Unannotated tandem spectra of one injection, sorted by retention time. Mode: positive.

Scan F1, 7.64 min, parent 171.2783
main peaks (over 10%): 97.1006 / 110.0062 / 116.9695 / 139.9876 / 149.9190 / 156.1476

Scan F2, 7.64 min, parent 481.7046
main peaks (over 10%): 195.0960 / 222.1916 / 226.9467 / 237.8090 / 283.2619 / 354.2155 / 369.2246 / 387.3476 / 414.2803 / 424.8795 / 435.9199 / 441.2235 / 443.3071 / 465.3604 / 477.9554 / 479.2816 / 479.3920 / 479.7920

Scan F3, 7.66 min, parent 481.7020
main peaks (over 10%): 171.0655 / 241.1402 / 246.1615 / 267.2616 / 309.0599 / 319.1862 / 323.2188 / 417.2092 / 422.1856 / 441.3198 / 445.7863 / 446.2904 / 447.4049 / 448.7356 / 461.3480 / 479.2889 / 479.3608 / 479.4871

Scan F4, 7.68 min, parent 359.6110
main peaks (over 10%): 97.1007 / 226.9499 / 237.1899 / 249.2583 / 251.0959 / 267.2674 / 268.2644 / 274.9726 / 307.1673 / 311.8011 / 323.2976 / 324.6511 / 327.0896 / 341.3050 / 342.3013 / 342.3105
other peaks (up to 10%): 314.2297

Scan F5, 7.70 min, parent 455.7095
main peaks (over 10%): 203.0082 / 234.7604 / 287.1659 / 297.9043 / 315.3028 / 337.0299 / 339.9141 / 352.3648 / 360.9195 / 361.2900 / 397.2698 / 399.1953 / 409.3151 / 414.2767 / 418.3603 / 449.3683 / 453.3181 / 453.8031

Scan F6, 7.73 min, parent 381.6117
main peaks (over 10%): 260.3214 / 267.9126 / 312.8524 / 313.2079 / 379.3279

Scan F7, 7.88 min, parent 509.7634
main peaks (over 10%): 133.0864 / 135.0004 / 172.9860 / 283.1679 / 302.9489 / 315.0095 / 326.1655 / 360.7984 / 391.3242 / 425.1483 / 443.8897 / 471.3495 / 474.8112 / 493.4077 / 493.8869 / 495.3602 / 507.3307 / 508.1542

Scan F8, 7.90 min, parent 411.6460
main peaks (over 10%): 135.0259 / 139.9900 / 161.0859 / 203.1414 / 248.8595 / 301.2201 / 314.2932 / 326.9493 / 331.9179 / 342.0079 / 343.0020 / 347.1336 / 365.1801 / 371.2116
other peaks (up to 10%): 188.8175

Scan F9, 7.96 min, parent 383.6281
main peaks (over 10%): 118.8339 / 127.1459 / 156.9792 / 163.9901 / 170.9695 / 210.0124 / 213.1521 / 245.1079 / 247.0178 / 270.9530 / 308.8120 / 320.8878 / 338.3389 / 339.3496 / 341.1805 / 342.1774 / 358.1960 / 381.2961

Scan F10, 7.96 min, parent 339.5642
main peaks (over 10%): 91.0334 / 129.0621 / 135.1162 / 160.0323 / 166.0935 / 225.8754 / 240.7390 / 266.7906 / 274.3102 / 289.8525 / 310.8325 / 313.8844 / 322.3077 / 336.1249 / 336.7781 / 337.1506 / 337.2419

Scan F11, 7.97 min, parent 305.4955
main peaks (over 10%): 95.8950 / 174.2234 / 181.1552 / 189.9291 / 193.0178 / 231.0867 / 245.1172 / 271.1856 / 273.7239 / 303.1116

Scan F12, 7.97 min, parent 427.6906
main peaks (over 10%): 123.1137 / 127.0786 / 173.1484 / 175.1147 / 196.1203 / 226.9481 / 227.0190 / 252.8678 / 300.1888 / 321.8793 / 344.1343 / 362.9332 / 385.1859 / 407.3294 / 410.2133 / 411.3706 / 419.3295 / 425.2860

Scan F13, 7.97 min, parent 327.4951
main peaks (over 10%): 143.0264 / 192.1785 / 221.0340 / 245.2200 / 266.2449 / 267.2684 / 281.0464 / 285.2745 / 289.1552 / 299.2520
other peaks (up to 10%): 265.3108

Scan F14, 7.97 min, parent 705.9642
main peaks (over 10%): 142.9384 / 203.1784 / 211.2626 / 244.1185 / 250.1135 / 453.3457 / 469.3394 / 507.2357 / 513.1899 / 585.4195 / 586.4362 / 640.9340 / 644.4038 / 649.3017 / 658.1269 / 675.3975 / 685.0729 / 704.4448

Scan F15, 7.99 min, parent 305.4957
main peaks (over 10%): 165.0898 / 289.1278 / 303.1013 / 303.1359

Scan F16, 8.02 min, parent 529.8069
main peaks (over 10%): 132.9853 / 135.0419 / 155.0655 / 158.9667 / 176.0291 / 198.0385 / 209.1249 / 245.1385 / 315.0056 / 340.3023 / 345.2343 / 355.1744 / 408.1842 / 489.3033 / 512.3824 / 526.3464 / 527.4057 / 527.9588

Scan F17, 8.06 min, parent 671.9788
main peaks (over 10%): 161.0584 / 206.0842 / 226.9502 / 270.9695 / 311.2888 / 311.9350 / 313.2082 / 315.1336 / 330.8427 / 440.2722 / 535.9625 / 555.5891 / 607.1525 / 632.8309 / 642.9354 / 659.8842 / 668.4731 / 669.9131

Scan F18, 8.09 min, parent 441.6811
main peaks (over 10%): 227.0908 / 231.0865 / 231.9099 / 241.1928 / 261.1791 / 278.8161 / 296.9024 / 297.2522 / 306.8989 / 323.2189 / 339.3018 / 375.2626 / 381.2964 / 387.2069 / 408.2755 / 414.4224 / 430.3225 / 438.4326

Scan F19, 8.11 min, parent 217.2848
main peaks (over 10%): 84.9359 / 94.0087 / 111.0394 / 124.0622 / 158.9618 / 170.9822 / 176.1242 / 200.9243

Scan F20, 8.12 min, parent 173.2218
main peaks (over 10%): 129.8723 / 141.9765

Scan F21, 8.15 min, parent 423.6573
main peaks (over 10%): 112.9680 / 151.9722 / 161.1339 / 189.8494 / 209.2661 / 233.1870 / 236.0056 / 279.3012 / 308.9515 / 385.2280 / 407.3571 / 421.2868 / 421.3318 / 421.3971

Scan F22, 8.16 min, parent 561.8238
main peaks (over 10%): 151.1102 / 175.8261 / 277.1741 / 338.8072 / 338.9537 / 349.2794 / 407.9517 / 518.8612 / 537.9857 / 538.1104 / 553.4381 / 557.5836 / 558.3256 / 559.3712 / 559.4117 / 559.4517 / 559.9062 / 559.9628

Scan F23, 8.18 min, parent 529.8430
main peaks (over 10%): 129.9881 / 150.1774 / 225.0210 / 261.2402 / 305.3291 / 312.2369 / 328.2777 / 338.1009 / 338.2729 / 393.8314 / 408.3296 / 449.3261 / 450.3346 / 460.3660 / 471.4059 / 486.8077 / 527.3656 / 527.4341

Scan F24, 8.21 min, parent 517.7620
main peaks (over 10%): 268.9590 / 287.3447 / 311.2910 / 311.9910 / 315.0133 / 322.6828 / 341.3057 / 343.9793 / 364.2381 / 378.2091 / 381.0193 / 381.2954 / 410.8502 / 446.1186 / 497.3729 / 514.8226 / 515.3561 / 515.8658

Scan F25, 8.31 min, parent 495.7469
main peaks (over 10%): 107.9670 / 135.0007 / 158.9672 / 195.1410 / 227.1211 / 264.9257 / 270.9828 / 272.6947 / 292.2286 / 362.9317 / 381.3209 / 417.8362 / 419.3625 / 438.2335 / 453.2022 / 485.4969 / 492.8494 / 493.3531

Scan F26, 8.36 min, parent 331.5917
main peaks (over 10%): 92.0612 / 103.0547 / 111.1297 / 141.1672 / 214.2166 / 220.9334 / 223.2073 / 239.2320 / 255.2683 / 258.2489 / 289.1483 / 328.6534 / 329.0755 / 329.1971 / 329.2436 / 330.0807

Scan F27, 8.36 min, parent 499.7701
main peaks (over 10%): 132.0809 / 226.9521 / 232.0949 / 349.0938 / 362.9522 / 430.3393 / 430.9132 / 431.0123 / 456.8429 / 477.6598 / 479.9853 / 480.0324 / 496.8304 / 497.2400 / 497.3186 / 497.3820 / 497.5106 / 497.8169

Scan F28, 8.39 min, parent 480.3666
main peaks (over 10%): 111.1213 / 117.0945 / 173.0594 / 191.0026 / 242.9231 / 286.8626 / 335.2828 / 338.8037 / 346.9670 / 364.8914 / 390.0269 / 390.8406 / 395.1513 / 412.8001 / 437.3629 / 477.2380 / 477.9684 / 478.2903

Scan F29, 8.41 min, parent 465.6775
main peaks (over 10%): 207.0649 / 209.1225 / 226.9471 / 242.2261 / 270.2462 / 274.1356 / 332.9484 / 402.8369 / 423.3234 / 424.3145 / 429.3041 / 435.3684 / 443.2953 / 463.1751 / 463.2634 / 463.3029 / 463.3421 / 463.7747

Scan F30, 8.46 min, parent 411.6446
main peaks (over 10%): 141.1601 / 231.0777 / 242.2819 / 278.9359 / 286.1556 / 321.2800 / 323.2300 / 377.6910 / 393.3502 / 404.8359 / 409.2248 / 410.0926

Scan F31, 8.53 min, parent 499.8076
main peaks (over 10%): 141.1623 / 158.9644 / 184.8880 / 199.0311 / 226.9485 / 227.9490 / 300.0094 / 331.1753 / 362.9178 / 372.7195 / 412.0525 / 457.3912 / 467.2984 / 468.3698 / 491.3657 / 496.3660 / 497.2573 / 497.4214

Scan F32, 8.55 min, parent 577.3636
main peaks (over 10%): 107.9669 / 158.0252 / 171.7950 / 215.1083 / 219.2745 / 307.1569 / 335.3119 / 356.8980 / 367.3160 / 392.9988 / 430.7353 / 532.3697 / 541.1605 / 541.3364 / 541.3781 / 574.8235 / 575.3915 / 575.4259

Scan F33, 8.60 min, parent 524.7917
main peaks (over 10%): 128.9513 / 155.0731 / 243.1184 / 279.1649 / 331.2043 / 388.8646 / 440.9276 / 488.2791 / 488.3280 / 488.3978 / 488.7364 / 488.8316 / 489.3326 / 489.8366 / 506.4515 / 508.3965 / 509.6083 / 521.3469

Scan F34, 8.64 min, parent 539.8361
main peaks (over 10%): 162.1559 / 184.8854 / 226.9456 / 247.8627 / 265.9608 / 269.9911 / 270.9738 / 272.1988 / 314.2840 / 361.1880 / 362.9309 / 377.2155 / 406.9502 / 426.2714 / 449.8831 / 486.9001 / 537.2203 / 537.3803

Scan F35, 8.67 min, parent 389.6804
main peaks (over 10%): 91.9161 / 113.1330 / 149.0237 / 167.0372 / 197.2289 / 198.2264 / 221.8390 / 231.8855 / 242.1422 / 279.1569 / 280.1696 / 303.0562 / 320.8803 / 333.9434 / 364.3175 / 368.0025 / 387.1950
other peaks (up to 10%): 369.3204

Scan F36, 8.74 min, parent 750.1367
main peaks (over 10%): 107.1003 / 189.1319 / 226.9482 / 265.0024 / 270.9710 / 289.9165 / 342.9576 / 471.3279 / 474.9331 / 477.9027 / 500.8392 / 683.4396 / 717.0138 / 721.2285 / 729.7700 / 730.1463 / 747.3194 / 747.5105

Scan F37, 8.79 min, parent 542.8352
main peaks (over 10%): 135.0017 / 151.0808 / 185.1291 / 194.0253 / 200.9473 / 214.1526 / 226.9472 / 272.1970 / 376.1964 / 387.3014 / 406.9530 / 430.9093 / 474.9408 / 509.3711 / 535.3042 / 539.3712 / 540.3956 / 540.9299

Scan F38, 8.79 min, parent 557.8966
main peaks (over 10%): 135.0007 / 148.9781 / 216.9185 / 218.9126 / 267.7665 / 270.9794 / 302.0498 / 352.8920 / 372.8968 / 376.9531 / 421.0875 / 493.2601 / 529.2044 / 554.3783 / 554.8853 / 555.8940 / 556.2458 / 556.3350

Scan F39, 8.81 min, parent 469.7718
main peaks (over 10%): 92.9531 / 128.9494 / 129.9862 / 134.9986 / 265.9600 / 268.9532 / 270.9733 / 283.1722 / 315.0106 / 336.9323 / 341.9170 / 382.1006 / 386.1792 / 390.0672 / 456.7036 / 466.8526 / 467.1708 / 467.2998

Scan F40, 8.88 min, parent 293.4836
main peaks (over 10%): 109.0881 / 158.9660 / 160.1079 / 160.1326 / 161.1340 / 177.1742 / 226.9495 / 273.2666 / 277.2737 / 290.2726 / 291.1308
other peaks (up to 10%): 157.0066 / 158.1154 / 161.0861 / 252.1059 / 273.2198 / 274.1553

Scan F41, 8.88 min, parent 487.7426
main peaks (over 10%): 221.1907 / 226.9563 / 268.1668 / 271.0775 / 309.2281 / 319.1297 / 352.8955 / 354.0101 / 406.8036 / 423.0163 / 425.9511 / 435.9330 / 451.3486 / 484.7777 / 485.2844 / 485.3559 / 485.7926 / 486.2375

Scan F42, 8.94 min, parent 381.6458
main peaks (over 10%): 159.9668 / 177.0893 / 221.1106 / 243.9399 / 256.7227 / 266.2155 / 277.0880 / 289.1109 / 311.0532 / 315.0095 / 325.9428 / 332.3638 / 334.6745 / 335.3044 / 341.9343 / 360.0468 / 362.2547 / 379.1844

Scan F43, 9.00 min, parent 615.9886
main peaks (over 10%): 120.9927 / 256.9333 / 270.9726 / 331.2009 / 362.2323 / 362.9218 / 411.3544 / 478.5515 / 517.2540 / 545.3666 / 582.4057 / 582.9063 / 583.4175 / 612.4885 / 613.3369 / 613.4431 / 613.4825 / 614.3254

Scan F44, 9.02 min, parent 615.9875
main peaks (over 10%): 120.0012 / 199.1153 / 226.9536 / 245.1078 / 265.9592 / 270.9790 / 310.9165 / 518.3312 / 582.3998 / 582.9005 / 583.4653 / 584.8885 / 596.6629 / 612.4155 / 612.9211 / 613.3456 / 613.4753 / 614.3596

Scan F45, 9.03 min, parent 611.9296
main peaks (over 10%): 135.0028 / 199.2501 / 200.9583 / 226.9529 / 324.8986 / 337.0043 / 341.1218 / 474.9358 / 481.3450 / 492.3761 / 533.3720 / 542.9171 / 582.3509 / 582.4010 / 608.9632 / 609.9935 / 610.3915 / 611.9302

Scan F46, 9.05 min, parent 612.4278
main peaks (over 10%): 135.0028 / 268.9523 / 270.9953 / 406.9495 / 474.9363 / 475.0454 / 544.1727 / 563.8391 / 576.3698 / 577.4449 / 582.8972 / 597.7324 / 606.3578 / 609.9527 / 610.1849 / 610.4023 / 610.9069 / 612.4279

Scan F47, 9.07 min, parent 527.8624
main peaks (over 10%): 145.9629 / 218.9182 / 257.9578 / 265.1097 / 320.8554 / 321.8692 / 340.2185 / 356.7664 / 380.9492 / 433.1416 / 458.9370 / 463.2688 / 507.4145 / 508.4682 / 509.7790 / 523.2616 / 525.2870 / 526.2867

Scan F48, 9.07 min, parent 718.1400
main peaks (over 10%): 135.0005 / 167.0177 / 257.1788 / 270.9829 / 276.9290 / 311.9346 / 314.9919 / 378.9211 / 431.9169 / 442.8575 / 445.8872 / 446.9927 / 513.9559 / 515.8934 / 534.0521 / 579.1386 / 715.4807 / 716.4195

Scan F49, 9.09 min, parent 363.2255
main peaks (over 10%): 158.9661 / 207.8298 / 226.9507 / 231.1320 / 297.1014 / 305.1554 / 345.2386 / 361.1120 / 361.1478
other peaks (up to 10%): 90.9764 / 227.0429 / 227.9514 / 298.8666 / 361.2371

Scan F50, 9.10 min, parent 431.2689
main peaks (over 10%): 125.0059 / 155.8148 / 158.9645 / 168.0220 / 185.1289 / 204.9403 / 226.0039 / 226.9496 / 240.2391 / 294.9422 / 362.9244 / 429.3115
other peaks (up to 10%): 90.9783 / 228.9564 / 265.9625 / 287.3447 / 318.9946 / 411.3745

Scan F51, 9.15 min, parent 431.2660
main peaks (over 10%): 158.9599 / 173.0726 / 226.9508 / 299.0147 / 362.9232 / 429.2049 / 429.3142 / 431.2686
other peaks (up to 10%): 184.8882 / 227.9493 / 294.9418 / 296.3100 / 325.3007 / 337.1033 / 359.9718 / 362.0735 / 363.1532 / 428.2990

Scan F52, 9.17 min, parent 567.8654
main peaks (over 10%): 158.9640 / 226.9491 / 252.8745 / 362.9270 / 430.9148 / 432.9273 / 467.2263 / 491.3888 / 510.1440
other peaks (up to 10%): 126.0649 / 135.0008 / 294.9517 / 299.3522 / 377.6837 / 408.7485 / 449.1667 / 503.9083 / 529.5618

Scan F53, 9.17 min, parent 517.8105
main peaks (over 10%): 195.1438 / 212.0473 / 226.9487 / 233.1162 / 243.0290 / 243.9401 / 270.8650 / 270.9731 / 362.7367 / 380.9345 / 383.8756 / 454.7623 / 455.7981 / 472.5176 / 472.6906 / 478.8351 / 485.2867 / 516.2599

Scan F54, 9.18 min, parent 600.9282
main peaks (over 10%): 135.0050 / 197.9771 / 224.2038 / 226.9468 / 272.2050 / 272.6976 / 273.1775 / 297.2726 / 419.1212 / 430.9113 / 565.3373 / 567.3975 / 568.3948 / 576.7136 / 585.3213 / 597.3820 / 597.8878 / 598.8951

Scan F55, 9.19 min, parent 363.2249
main peaks (over 10%): 90.9820 / 158.9637 / 160.0321 / 160.9823 / 174.0840 / 187.0501 / 226.9501 / 226.9947 / 227.9639 / 243.7670 / 288.9958 / 289.2495 / 293.9820 / 302.2809 / 324.7406 / 356.2178 / 361.0893 / 361.1876

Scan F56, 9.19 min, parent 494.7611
main peaks (over 10%): 122.0760 / 155.8593 / 225.1043 / 226.9472 / 270.9769 / 311.1724 / 362.9249 / 362.9820 / 363.1412 / 414.3290 / 421.0867 / 425.1667 / 425.2815 / 428.7348 / 430.9240 / 455.3170 / 470.2012 / 474.9412

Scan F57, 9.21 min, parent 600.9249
main peaks (over 10%): 115.1454 / 116.1396 / 135.0279 / 185.1695 / 209.0815 / 226.9882 / 231.9658 / 243.2109 / 244.0773 / 301.2665 / 415.4519 / 474.0066 / 489.4077 / 531.6293 / 543.4799 / 566.3933 / 568.0186 / 599.2347

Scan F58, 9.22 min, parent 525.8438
main peaks (over 10%): 173.1055 / 285.7112 / 289.2567 / 320.9797 / 352.8340 / 369.9058 / 371.9558 / 378.9530 / 442.2885 / 499.8728 / 506.5407 / 507.5129 / 515.9745 / 519.2427 / 523.6887 / 523.9639 / 524.3237 / 525.8465

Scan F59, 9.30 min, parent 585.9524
main peaks (over 10%): 105.0679 / 135.0006 / 226.9474 / 362.9194 / 362.9485 / 396.9253 / 433.6806 / 447.9023 / 516.9241 / 519.4194 / 562.3716 / 581.9676 / 582.4572 / 582.9543 / 583.3362 / 583.4490 / 583.9610 / 584.3583

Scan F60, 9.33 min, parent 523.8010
main peaks (over 10%): 184.8908 / 202.9828 / 239.0873 / 270.9737 / 271.0807 / 271.9494 / 311.2079 / 356.9733 / 362.9256 / 389.3083 / 407.9881 / 475.9188 / 485.6673 / 490.8105 / 498.9004 / 521.3387 / 521.3859 / 522.2840

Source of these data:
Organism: Homo sapiens
MS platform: maXis
Sample: method: electrospray ionization (positive), C18 reverse phase, maXis Impact; material: skin swab; extract: ethanol-water (1:1); clinical group: healthy
Dataset: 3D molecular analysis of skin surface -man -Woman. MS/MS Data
